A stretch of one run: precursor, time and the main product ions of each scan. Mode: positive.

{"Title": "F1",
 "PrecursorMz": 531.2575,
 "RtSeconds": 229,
 "msms": [[531.251, 100], [355.251, 13], [443.981, 12], [331.984, 12], [393.680, 11], [137.000, 11], [521.519, 11], [439.232, 11], [529.281, 11], [242.099, 10], [285.115, 10], [424.509, 10], [528.698, 10], [366.816, 10], [433.330, 10], [171.119, 9], [183.116, 9], [214.003, 9], [221.047, 9], [344.845, 9], [471.926, 9], [467.289, 9], [182.040, 9], [244.911, 9], [308.151, 9], [387.094, 9], [399.330, 9], [432.383, 9]]}

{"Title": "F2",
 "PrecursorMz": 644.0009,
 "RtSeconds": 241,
 "msms": [[429.231, 100], [349.018, 71], [607.144, 69], [604.243, 67], [616.328, 65], [187.119, 63], [309.118, 63], [413.254, 63], [570.231, 63], [576.056, 63], [556.763, 58], [618.246, 58], [135.121, 56], [317.057, 56], [413.306, 54], [457.342, 54], [501.935, 54], [566.191, 54], [173.130, 52], [365.165, 52], [259.974, 50], [285.065, 50], [465.321, 50], [525.100, 50], [641.001, 50], [323.236, 48], [415.304, 48], [409.122, 46]]}

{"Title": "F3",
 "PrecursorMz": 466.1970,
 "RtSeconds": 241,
 "msms": [[466.198, 100], [406.180, 11], [133.079, 7], [326.674, 7], [237.978, 6], [319.124, 6], [437.105, 6], [212.103, 6], [342.959, 5], [404.154, 5], [430.258, 5], [312.148, 5], [330.130, 5], [334.139, 5], [355.262, 5], [410.053, 5], [213.107, 5], [347.111, 5], [224.092, 5], [238.970, 5], [143.106, 4], [237.097, 4], [253.145, 4], [263.142, 4], [277.152, 4], [414.973, 4], [189.156, 4], [344.130, 4]]}

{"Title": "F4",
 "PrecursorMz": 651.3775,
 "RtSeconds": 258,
 "msms": [[475.339, 100], [651.369, 89], [476.345, 28], [337.099, 19], [649.362, 15], [165.091, 13], [648.340, 13], [570.664, 10], [187.144, 10], [405.067, 9], [444.173, 9], [194.982, 9], [579.261, 9], [491.177, 8], [617.132, 8], [255.213, 7], [413.766, 7], [451.528, 7], [554.174, 7], [555.282, 7], [173.128, 7], [381.308, 7], [258.012, 6], [329.115, 6], [384.092, 6], [436.066, 6], [488.200, 6], [532.799, 6]]}

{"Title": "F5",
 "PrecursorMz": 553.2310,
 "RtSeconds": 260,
 "msms": [[529.215, 100], [413.236, 66], [511.207, 44], [395.223, 39], [530.219, 28], [493.192, 23], [431.246, 21], [414.241, 16], [432.241, 10], [531.233, 10], [512.200, 10], [272.996, 9], [531.189, 8], [456.309, 8], [513.212, 8], [529.145, 7], [498.320, 7], [500.333, 6], [349.045, 6], [169.098, 6], [243.206, 6], [429.123, 5], [415.237, 5], [408.180, 5], [337.256, 5], [107.083, 5], [515.443, 5], [143.110, 4]]}

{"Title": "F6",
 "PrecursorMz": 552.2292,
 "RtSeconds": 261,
 "msms": [[529.215, 100], [413.234, 57], [511.206, 29], [530.221, 25], [431.244, 22], [493.191, 22], [395.225, 16], [531.213, 9], [414.246, 9], [494.200, 9], [449.261, 7], [512.211, 7], [547.227, 7], [396.229, 6], [413.198, 6], [175.149, 6], [550.413, 6], [133.099, 5], [237.079, 5], [249.078, 5], [319.155, 5], [432.252, 4], [361.064, 4], [495.189, 4], [267.087, 4], [513.223, 4], [413.318, 4], [320.165, 3]]}

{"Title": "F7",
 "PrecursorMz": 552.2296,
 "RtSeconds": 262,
 "msms": [[529.216, 100], [413.235, 40], [493.191, 24], [511.207, 22], [530.220, 21], [395.224, 19], [431.247, 16], [414.238, 11], [512.208, 10], [531.223, 8], [494.194, 6], [432.237, 6], [552.226, 5], [547.232, 4], [269.107, 4], [396.222, 4], [395.172, 4], [163.147, 4], [337.093, 3], [331.159, 3], [85.071, 3], [161.131, 3], [357.275, 3], [415.242, 3], [411.228, 2], [175.150, 2], [349.063, 2], [483.228, 2]]}

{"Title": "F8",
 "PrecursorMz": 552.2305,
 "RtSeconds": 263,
 "msms": [[529.214, 100], [413.234, 37], [530.220, 25], [511.204, 24], [431.248, 17], [493.189, 11], [512.207, 9], [414.246, 8], [531.209, 8], [395.226, 8], [494.193, 8], [552.233, 6], [449.258, 5], [547.227, 5], [396.230, 5], [357.279, 3], [529.076, 3], [495.192, 3], [513.204, 2], [429.127, 2], [249.077, 2], [532.215, 2], [154.932, 2], [533.188, 2], [175.146, 2], [233.078, 2], [236.972, 2], [548.231, 2]]}

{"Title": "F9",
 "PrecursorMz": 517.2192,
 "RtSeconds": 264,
 "msms": [[142.939, 100], [517.220, 56], [162.111, 12], [437.266, 9], [322.121, 9], [357.274, 7], [473.978, 7], [147.077, 7], [371.001, 7], [118.003, 6], [304.929, 6], [275.224, 6], [299.073, 6], [407.021, 6], [505.017, 6], [113.063, 5], [135.123, 5], [221.115, 5], [287.133, 5], [505.233, 5], [160.950, 5], [175.087, 5], [475.148, 5], [168.951, 5], [183.117, 5], [279.021, 5], [302.108, 5], [309.034, 5]]}

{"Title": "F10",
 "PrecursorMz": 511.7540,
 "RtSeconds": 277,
 "msms": [[500.245, 100], [500.748, 71], [501.248, 31], [481.086, 17], [279.039, 14], [491.241, 14], [511.754, 11], [491.739, 9], [425.095, 8], [501.746, 6], [261.027, 6], [335.031, 6], [293.014, 6], [203.180, 5], [129.053, 4], [502.243, 4], [189.164, 4], [219.016, 4], [95.088, 4], [189.007, 3], [109.101, 3], [365.084, 3], [482.086, 3], [492.256, 3], [237.030, 3], [305.053, 3], [280.050, 3], [201.008, 3]]}

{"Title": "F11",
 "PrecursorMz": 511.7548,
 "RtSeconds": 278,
 "msms": [[500.246, 100], [500.745, 48], [279.037, 22], [501.250, 22], [481.084, 18], [425.090, 12], [491.253, 9], [335.032, 8], [491.734, 7], [147.115, 7], [177.164, 7], [219.014, 6], [229.189, 6], [203.020, 6], [189.958, 5], [502.240, 5], [293.016, 5], [135.115, 5], [207.035, 4], [502.754, 4], [213.036, 4], [501.745, 4], [159.116, 4], [491.470, 4], [257.227, 4], [217.157, 4], [129.058, 3], [189.163, 3]]}

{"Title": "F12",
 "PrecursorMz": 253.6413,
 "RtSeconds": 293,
 "msms": [[224.125, 100], [233.129, 46], [215.120, 27], [206.110, 8], [147.115, 6], [145.102, 6], [210.127, 5], [242.130, 5], [172.098, 4], [162.109, 4], [195.112, 4], [211.135, 4], [178.078, 4], [196.111, 3], [113.001, 3], [219.131, 3], [217.108, 3], [121.107, 3], [154.083, 3], [166.057, 3], [214.937, 3], [224.065, 3], [158.093, 3], [216.121, 3], [119.084, 3], [187.110, 3], [235.857, 3], [245.919, 3]]}

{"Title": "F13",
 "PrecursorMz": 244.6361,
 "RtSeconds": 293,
 "msms": [[224.123, 100], [215.117, 80], [233.128, 72], [225.126, 24], [242.139, 15], [124.085, 11], [206.115, 11], [157.017, 10], [227.179, 9], [173.091, 9], [235.167, 9], [235.125, 8], [105.075, 8], [131.975, 8], [227.127, 8], [136.085, 7], [155.073, 7], [197.001, 7], [113.057, 7], [161.132, 7], [93.073, 6], [168.083, 6], [227.067, 6], [200.116, 6], [207.111, 6], [199.110, 6], [134.999, 6], [191.091, 6]]}

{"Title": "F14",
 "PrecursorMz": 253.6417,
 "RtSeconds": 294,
 "msms": [[224.122, 100], [233.126, 39], [215.112, 10], [206.110, 7], [195.226, 7], [159.054, 6], [111.048, 6], [181.078, 6], [224.096, 5], [242.143, 5], [219.011, 5], [204.926, 5], [186.102, 5], [129.080, 4], [186.136, 4], [201.158, 4], [162.973, 4], [245.134, 4], [244.864, 4], [91.054, 4], [174.788, 4], [210.130, 4], [215.054, 3], [131.001, 3], [240.945, 3], [160.027, 3], [206.983, 3]]}

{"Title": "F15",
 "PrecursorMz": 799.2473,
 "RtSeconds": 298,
 "msms": [[355.096, 100], [641.224, 69], [623.230, 23], [642.233, 15], [283.108, 15], [725.818, 14], [643.236, 13], [357.090, 12], [749.913, 12], [641.170, 11], [357.059, 11], [356.089, 11], [428.363, 11], [282.074, 10], [586.162, 9], [694.095, 9], [189.005, 9], [337.074, 8], [361.105, 8], [175.993, 8], [197.011, 8], [411.256, 8], [624.221, 8], [646.693, 8], [671.037, 8], [299.135, 8], [325.086, 8], [471.099, 8]]}

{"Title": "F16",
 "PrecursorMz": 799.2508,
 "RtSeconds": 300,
 "msms": [[355.094, 100], [641.231, 81], [337.086, 34], [642.234, 31], [329.122, 13], [338.092, 13], [361.108, 13], [411.279, 13], [592.074, 12], [704.719, 12], [430.501, 11], [463.159, 11], [339.082, 10], [340.128, 10], [424.187, 10], [633.422, 10], [507.830, 10], [618.669, 10], [439.933, 9], [299.141, 9], [531.000, 9], [357.276, 8], [675.552, 8], [299.979, 8], [347.133, 8], [540.438, 8], [769.046, 8], [343.105, 8]]}

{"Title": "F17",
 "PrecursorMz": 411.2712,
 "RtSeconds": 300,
 "msms": [[411.271, 100], [328.373, 14], [331.211, 11], [191.022, 10], [359.006, 10], [129.103, 10], [175.146, 9], [81.072, 9], [133.106, 9], [179.219, 9], [319.119, 9], [129.080, 8], [86.097, 8], [203.986, 8], [373.985, 8], [390.993, 8], [323.135, 8], [403.798, 8], [200.877, 7], [292.077, 7], [308.156, 7], [311.142, 7], [198.078, 7], [260.099, 7], [278.997, 7], [302.900, 7], [376.119, 7], [380.933, 7]]}

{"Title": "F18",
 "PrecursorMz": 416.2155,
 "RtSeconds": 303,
 "msms": [[119.085, 100], [135.081, 17], [120.087, 11], [103.055, 4], [136.083, 3], [91.056, 3], [133.066, 3], [107.084, 3], [310.699, 2], [392.166, 2], [85.031, 2], [129.054, 2], [333.233, 2], [320.161, 2], [259.083, 2], [398.138, 2], [175.030, 2], [312.924, 2], [405.135, 2], [413.292, 2], [287.146, 2], [396.983, 2], [121.055, 2], [218.876, 2], [409.708, 1], [411.200, 1], [145.097, 1], [414.320, 1]]}

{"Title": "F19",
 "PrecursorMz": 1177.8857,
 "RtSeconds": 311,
 "msms": [[357.278, 100], [785.594, 37], [358.281, 27], [786.599, 18], [375.289, 12], [787.602, 5], [339.267, 4], [359.285, 4], [376.291, 2], [175.147, 2], [195.137, 2], [275.200, 2], [393.297, 2], [215.180, 2], [247.171, 2], [749.572, 1], [767.584, 1], [161.132, 1], [221.151, 1], [788.602, 1], [201.163, 1], [243.210, 1], [261.184, 1], [189.162, 1]]}

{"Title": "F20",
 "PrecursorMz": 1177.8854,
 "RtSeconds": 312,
 "msms": [[357.278, 100], [785.595, 35], [358.283, 27], [786.599, 21], [375.288, 11], [787.599, 3], [376.288, 3], [359.279, 3], [201.163, 2], [161.130, 2], [784.288, 2], [193.123, 2], [749.562, 2], [339.265, 2], [783.285, 2], [297.253, 2], [275.200, 2], [258.225, 2], [788.600, 2], [357.346, 1], [175.147, 1], [203.178, 1], [235.163, 1], [261.183, 1], [767.580, 1], [243.211, 1], [221.153, 1], [229.193, 1]]}

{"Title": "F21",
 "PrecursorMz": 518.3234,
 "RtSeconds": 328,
 "msms": [[184.072, 100], [104.112, 20], [449.962, 17], [515.307, 15], [86.095, 14], [498.359, 13], [335.271, 12], [454.025, 12], [439.466, 12], [495.796, 12], [118.918, 11], [452.878, 11], [408.028, 11], [104.035, 11], [404.039, 11], [452.535, 11], [443.362, 10], [516.303, 10], [209.053, 10], [225.168, 10], [504.654, 10], [186.081, 10], [381.021, 10], [444.455, 10], [479.902, 10], [427.105, 9], [451.493, 9], [459.655, 9]]}

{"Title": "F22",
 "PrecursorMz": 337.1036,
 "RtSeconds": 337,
 "msms": [[337.102, 100], [152.006, 9], [285.983, 8], [313.082, 8], [335.191, 8], [293.030, 8], [313.204, 8], [99.988, 8], [326.229, 7], [85.068, 7], [216.047, 7], [275.107, 7], [317.181, 6], [132.987, 6], [166.865, 6], [127.057, 6], [195.067, 5], [201.096, 5], [325.160, 5], [214.920, 5], [277.111, 5], [332.055, 4], [153.014, 4], [246.119, 4], [278.119, 4], [318.170, 4], [335.115, 4]]}

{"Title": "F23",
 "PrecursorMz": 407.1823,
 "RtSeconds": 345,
 "msms": [[407.181, 100], [386.012, 14], [245.942, 13], [84.082, 11], [153.104, 10], [390.731, 10], [388.678, 10], [395.038, 10], [121.107, 10], [405.025, 9], [304.839, 8], [388.398, 8], [310.964, 8], [132.101, 8], [377.021, 8], [213.961, 7], [216.977, 7], [193.900, 7], [291.039, 7], [225.006, 7], [405.169, 7], [172.944, 6], [405.258, 6], [260.981, 6], [264.048, 6], [302.970, 6], [145.103, 6], [155.012, 6]]}

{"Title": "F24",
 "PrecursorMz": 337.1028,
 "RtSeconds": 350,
 "msms": [[337.106, 100], [331.215, 18], [320.286, 11], [280.148, 8], [133.066, 8], [235.085, 6], [255.912, 6], [176.964, 5], [296.089, 5], [111.107, 5], [213.064, 5], [322.319, 5], [335.258, 4]]}

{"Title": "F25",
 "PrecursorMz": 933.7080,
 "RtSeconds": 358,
 "msms": [[355.215, 100], [635.458, 88], [337.204, 55], [636.460, 37], [356.219, 16], [373.225, 11], [319.193, 11], [261.099, 10], [637.464, 9], [338.208, 9], [343.221, 8], [243.089, 4], [357.218, 3], [359.211, 2], [374.226, 2], [262.104, 2], [638.465, 2], [639.451, 2], [320.193, 2], [635.356, 2], [339.209, 2], [225.078, 1], [341.196, 1]]}

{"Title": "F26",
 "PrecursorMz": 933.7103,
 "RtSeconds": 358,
 "msms": [[635.457, 100], [355.214, 90], [337.205, 43], [636.460, 39], [356.219, 16], [373.227, 8], [319.194, 7], [338.206, 7], [261.098, 6], [637.468, 6], [343.221, 5], [243.090, 4], [357.216, 3], [374.228, 3], [638.465, 2], [225.079, 1], [339.207, 1], [320.197, 1], [359.203, 1], [635.281, 1], [378.231, 1]]}

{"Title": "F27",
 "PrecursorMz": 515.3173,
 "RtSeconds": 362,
 "msms": [[515.318, 100], [513.301, 25], [354.117, 11], [104.110, 10], [444.119, 10], [460.670, 9], [148.096, 9], [462.010, 9], [450.161, 9], [456.002, 9], [318.116, 8], [85.032, 8], [124.998, 8], [327.265, 8], [242.278, 8], [128.999, 7], [340.282, 7], [174.113, 7], [431.193, 7], [139.016, 7], [217.092, 7], [80.952, 7], [184.074, 7], [206.926, 7], [441.977, 7], [469.208, 7], [222.092, 6], [435.325, 6]]}

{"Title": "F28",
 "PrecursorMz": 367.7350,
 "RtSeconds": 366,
 "msms": [[275.155, 100], [293.165, 33], [277.153, 25], [184.074, 21], [104.106, 19], [303.148, 17], [286.166, 15], [276.158, 14], [257.135, 11], [180.961, 9], [240.095, 9], [321.150, 8], [316.190, 8], [190.965, 7], [131.006, 6], [331.219, 6], [136.930, 6], [228.978, 6], [273.008, 6], [344.165, 5], [297.128, 5], [132.008, 5], [81.074, 5], [249.137, 5], [229.977, 5], [331.113, 5], [299.183, 5], [340.222, 5]]}

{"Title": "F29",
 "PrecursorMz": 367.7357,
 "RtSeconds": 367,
 "msms": [[275.153, 100], [184.073, 33], [277.153, 30], [293.159, 27], [303.147, 25], [257.135, 23], [331.215, 21], [167.045, 16], [286.159, 15], [104.111, 11], [294.164, 10], [316.176, 10], [198.966, 10], [154.940, 9], [140.069, 8], [276.156, 8], [313.199, 7], [109.107, 7], [136.930, 7], [239.127, 7], [298.170, 7], [84.961, 7], [85.105, 7], [149.130, 7], [211.973, 6], [287.165, 6], [276.054, 6], [273.896, 6]]}

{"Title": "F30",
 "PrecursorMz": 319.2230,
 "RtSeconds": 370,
 "msms": [[319.222, 100], [172.957, 7], [268.015, 5], [218.213, 5], [169.035, 5], [286.131, 5], [299.762, 5], [162.107, 4], [191.973, 4], [316.181, 4], [240.102, 4], [93.072, 4], [161.034, 4], [184.066, 4], [172.042, 4], [317.216, 4], [308.138, 3], [295.143, 3], [270.044, 3], [300.155, 3], [199.966, 3], [228.176, 3], [273.842, 3], [233.933, 2]]}

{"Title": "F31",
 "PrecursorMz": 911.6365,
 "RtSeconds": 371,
 "msms": [[911.630, 100], [104.107, 16], [518.315, 12], [437.212, 11], [317.055, 10], [415.772, 9], [213.111, 9], [283.020, 9], [338.161, 8], [584.781, 8], [166.930, 8], [192.015, 8], [339.288, 8], [763.775, 8], [184.073, 7], [253.137, 7], [505.233, 7], [628.186, 7], [287.137, 7], [342.882, 7], [429.713, 7], [448.356, 7], [519.333, 7], [551.537, 7], [243.117, 6], [275.003, 6], [617.297, 6], [300.136, 6]]}

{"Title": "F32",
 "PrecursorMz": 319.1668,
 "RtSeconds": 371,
 "msms": [[319.169, 100], [275.148, 22], [307.070, 13], [83.021, 11], [235.020, 11], [317.205, 11], [254.977, 9], [261.012, 8], [269.863, 8], [239.241, 7], [98.097, 6], [249.033, 6], [291.166, 6], [243.020, 6], [298.164, 5], [283.114, 5]]}

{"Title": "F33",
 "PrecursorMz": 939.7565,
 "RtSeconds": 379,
 "msms": [[639.488, 100], [357.231, 45], [640.493, 42], [339.219, 39], [375.241, 21], [345.237, 13], [321.209, 8], [358.234, 8], [641.494, 8], [340.223, 6], [376.244, 4], [322.211, 2], [642.495, 1], [341.223, 1], [359.235, 1], [643.482, 1]]}

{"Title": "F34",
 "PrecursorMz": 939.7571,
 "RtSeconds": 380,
 "msms": [[639.489, 100], [357.230, 43], [640.493, 39], [339.220, 38], [375.241, 19], [345.237, 10], [641.495, 10], [358.234, 8], [321.209, 7], [340.222, 7], [376.246, 3], [322.211, 2], [643.491, 1], [642.489, 1], [359.235, 1]]}

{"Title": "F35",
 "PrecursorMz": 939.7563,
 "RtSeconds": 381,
 "msms": [[639.489, 100], [339.220, 43], [357.231, 41], [640.492, 35], [375.240, 18], [641.491, 11], [321.211, 9], [358.234, 7], [345.239, 6], [340.225, 6], [376.245, 3], [380.250, 2], [359.232, 2], [322.214, 2], [640.386, 2], [643.499, 2], [642.500, 1], [644.495, 1], [361.225, 1], [381.245, 1], [645.503, 1], [642.462, 1], [343.226, 1], [299.134, 1], [379.233, 1]]}

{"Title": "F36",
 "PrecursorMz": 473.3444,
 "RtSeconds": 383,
 "msms": [[473.342, 100], [117.091, 16], [175.131, 10], [357.234, 10], [444.992, 10], [207.035, 9], [387.128, 9], [412.120, 9], [151.077, 9], [277.167, 9], [118.001, 8], [397.186, 7], [442.513, 7], [131.082, 7], [408.278, 7], [170.984, 7], [231.055, 7], [436.331, 7], [453.049, 7], [471.399, 7], [276.108, 6], [85.032, 6], [363.153, 6], [417.152, 6], [118.093, 6], [178.975, 6], [296.170, 6], [470.358, 6]]}

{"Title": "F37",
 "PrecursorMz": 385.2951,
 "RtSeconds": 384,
 "msms": [[343.214, 100], [260.110, 85], [367.338, 84], [345.239, 62], [380.254, 60], [120.069, 58], [118.000, 56], [163.037, 55], [176.856, 53], [257.220, 53], [339.171, 53], [368.353, 53], [313.002, 51], [219.171, 49], [242.045, 49], [383.242, 47], [259.022, 45], [324.944, 45], [342.182, 45], [84.086, 44], [148.030, 44], [344.957, 44], [193.068, 42], [287.276, 42], [303.219, 42], [251.110, 40], [293.223, 40], [138.913, 38]]}

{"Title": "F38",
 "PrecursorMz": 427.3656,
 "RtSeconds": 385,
 "msms": [[85.030, 100], [425.328, 16], [367.291, 14], [157.048, 10], [407.293, 9], [197.024, 8], [339.224, 8], [425.368, 7], [122.103, 7], [216.957, 6], [86.032, 6], [425.116, 6], [80.953, 6], [99.039, 6], [425.214, 6], [247.241, 6], [358.062, 6], [135.119, 5], [173.033, 5], [243.157, 5], [361.063, 5], [376.241, 5], [144.097, 5], [279.029, 5], [317.100, 5], [364.692, 5], [417.028, 5], [424.703, 5]]}

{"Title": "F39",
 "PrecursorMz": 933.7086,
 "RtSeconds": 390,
 "msms": [[635.459, 100], [355.216, 45], [636.461, 40], [373.226, 34], [343.221, 24], [337.203, 10], [356.218, 8], [374.230, 8], [637.466, 7], [641.476, 3], [357.213, 2], [638.474, 2], [338.205, 2], [639.456, 2], [344.225, 1], [355.160, 1], [343.176, 1], [636.349, 1], [636.374, 1], [640.462, 1], [635.282, 1]]}

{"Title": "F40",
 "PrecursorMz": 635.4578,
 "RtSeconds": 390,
 "msms": [[635.458, 100], [355.215, 90], [373.224, 62], [356.221, 29], [374.228, 20], [337.207, 16], [337.104, 16], [338.115, 4], [199.097, 4], [343.213, 3], [373.172, 3], [337.164, 3], [357.227, 3], [359.211, 3], [322.238, 3], [339.205, 2], [269.111, 2], [633.289, 2], [321.243, 2], [375.230, 2], [633.355, 2], [396.238, 2], [134.027, 2], [614.364, 2], [145.050, 2], [201.112, 2], [264.269, 2], [374.186, 2]]}

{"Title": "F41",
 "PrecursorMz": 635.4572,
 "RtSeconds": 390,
 "msms": [[355.215, 100], [635.456, 78], [373.225, 55], [337.204, 31], [374.231, 19], [356.227, 18], [337.109, 18], [494.496, 5], [633.361, 5], [257.140, 4], [372.718, 4], [376.911, 4], [499.749, 4], [373.140, 4], [424.907, 4], [136.071, 3], [338.108, 3], [132.925, 3], [334.242, 3], [611.019, 3], [387.194, 3], [247.240, 3], [336.883, 3], [232.921, 3], [504.416, 3], [168.863, 2], [338.214, 2], [321.197, 2]]}

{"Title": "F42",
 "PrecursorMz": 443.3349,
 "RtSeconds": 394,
 "msms": [[443.336, 100], [258.004, 8], [407.116, 6], [236.992, 6], [115.953, 5], [184.960, 5], [234.000, 5], [107.085, 5], [221.060, 5], [198.900, 5], [320.655, 5], [426.358, 5], [165.088, 4], [426.308, 4], [155.001, 4], [415.104, 4], [417.156, 4], [126.021, 4], [340.334, 4], [441.340, 4], [311.188, 3], [333.091, 3], [383.236, 3], [437.913, 3], [221.232, 3]]}

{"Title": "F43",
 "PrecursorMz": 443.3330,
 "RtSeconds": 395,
 "msms": [[443.333, 100], [247.206, 7], [357.225, 7], [380.281, 7], [432.303, 7], [432.800, 7], [384.285, 6], [400.230, 6], [280.147, 6], [378.759, 6], [424.298, 6], [425.317, 6], [409.339, 5], [219.038, 5], [309.154, 5], [334.987, 5], [425.181, 5], [283.024, 5], [321.285, 5], [294.270, 5], [238.219, 5], [321.237, 5], [158.963, 4], [177.994, 4], [326.013, 4], [426.323, 4], [264.264, 4], [289.152, 4]]}

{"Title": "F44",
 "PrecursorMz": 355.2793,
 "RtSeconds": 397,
 "msms": [[355.282, 100], [95.016, 12], [200.935, 7], [313.296, 7], [350.316, 6], [139.151, 6], [253.979, 6], [77.011, 6], [136.007, 6], [221.075, 6], [326.694, 6], [120.068, 6], [325.142, 6], [237.164, 5], [349.325, 5], [97.103, 5], [314.297, 5], [209.154, 5], [125.088, 5], [311.004, 5], [353.301, 5], [169.011, 4], [229.038, 4], [272.313, 4], [86.098, 4], [111.118, 4], [332.082, 4]]}

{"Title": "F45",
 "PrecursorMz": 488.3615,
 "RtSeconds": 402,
 "msms": [[488.363, 100], [313.272, 16], [314.267, 15], [162.112, 11], [371.273, 10], [407.308, 8], [121.104, 8], [109.025, 7], [220.936, 7], [183.072, 7], [434.482, 7], [389.139, 7], [260.142, 6], [445.126, 6], [449.328, 6], [422.848, 6], [447.280, 6], [85.029, 5], [305.154, 5], [132.095, 5], [309.880, 5], [444.298, 5], [190.160, 5], [346.096, 5], [364.831, 5], [98.988, 5], [187.144, 5], [323.333, 5]]}

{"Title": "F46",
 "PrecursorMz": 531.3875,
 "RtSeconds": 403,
 "msms": [[531.391, 100], [326.905, 3], [232.103, 3], [471.283, 3], [246.867, 3], [465.290, 2], [364.351, 2], [153.017, 2], [337.984, 2], [344.312, 2], [438.208, 2], [462.266, 2], [400.124, 2], [88.039, 2], [79.048, 2], [303.146, 2], [409.713, 2], [460.922, 2], [103.039, 2], [151.145, 2], [228.142, 2], [341.297, 2], [342.300, 2], [419.173, 2], [517.239, 2], [352.722, 2], [462.949, 2], [482.781, 2]]}

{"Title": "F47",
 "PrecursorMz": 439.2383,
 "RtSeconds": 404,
 "msms": [[337.206, 100], [393.234, 50], [239.148, 42], [338.202, 21], [394.231, 12], [355.218, 11], [365.138, 10], [89.064, 10], [173.865, 10], [394.749, 10], [430.305, 9], [371.171, 9], [391.258, 8], [420.742, 8], [359.177, 8], [258.106, 8], [288.160, 8], [302.197, 7], [374.256, 6], [133.086, 6], [155.010, 6], [195.115, 6], [412.205, 6], [421.356, 6], [82.943, 6], [151.043, 6], [246.074, 6], [339.215, 6]]}

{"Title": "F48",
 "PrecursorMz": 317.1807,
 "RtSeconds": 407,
 "msms": [[203.126, 100], [179.013, 97], [221.122, 92], [116.071, 89], [156.889, 89], [284.027, 83], [149.058, 78], [131.086, 72], [270.280, 72], [287.119, 69], [262.136, 58], [279.163, 58], [219.145, 56], [233.028, 53], [296.693, 47], [207.053, 44]]}

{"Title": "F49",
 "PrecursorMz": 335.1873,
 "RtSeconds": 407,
 "msms": [[281.099, 100], [317.180, 79], [333.156, 76], [151.095, 71], [332.932, 65], [333.135, 55], [174.001, 44], [153.988, 42], [267.101, 42], [185.007, 39], [224.808, 39], [307.048, 39], [97.023, 37], [308.117, 37], [203.955, 34], [239.070, 34], [241.226, 34], [332.147, 32], [142.996, 31], [177.001, 31], [217.035, 31], [282.081, 31], [140.986, 29], [174.989, 29]]}

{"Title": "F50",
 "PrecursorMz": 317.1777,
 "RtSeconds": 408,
 "msms": [[317.179, 100], [279.228, 19], [110.975, 12], [129.107, 12], [156.141, 12], [245.105, 12], [256.169, 12], [105.037, 11], [273.182, 10], [297.135, 10], [209.160, 10], [133.991, 9], [124.993, 9], [197.128, 9], [258.112, 8], [288.125, 8], [146.995, 8], [165.114, 7], [189.864, 7], [290.029, 7], [315.163, 7], [274.196, 6], [315.277, 6]]}

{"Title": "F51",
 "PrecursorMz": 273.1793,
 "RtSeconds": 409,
 "msms": [[273.178, 100], [127.076, 4], [183.075, 4], [230.213, 3], [140.956, 3], [230.165, 3], [271.296, 3], [85.103, 2], [85.031, 2], [211.207, 2], [248.225, 2], [271.316, 2], [248.205, 2], [133.025, 2]]}

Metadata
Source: Homo sapiens
MS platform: impact
Sample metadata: time: day 2; material: feces; clinical group: healthy; extract: ethanol-water (9:1); method: C18 reverse phase, ESI positive, Maxis Impact HD
Study: Malawi Legume Study
Tags: Stool, metabolomics
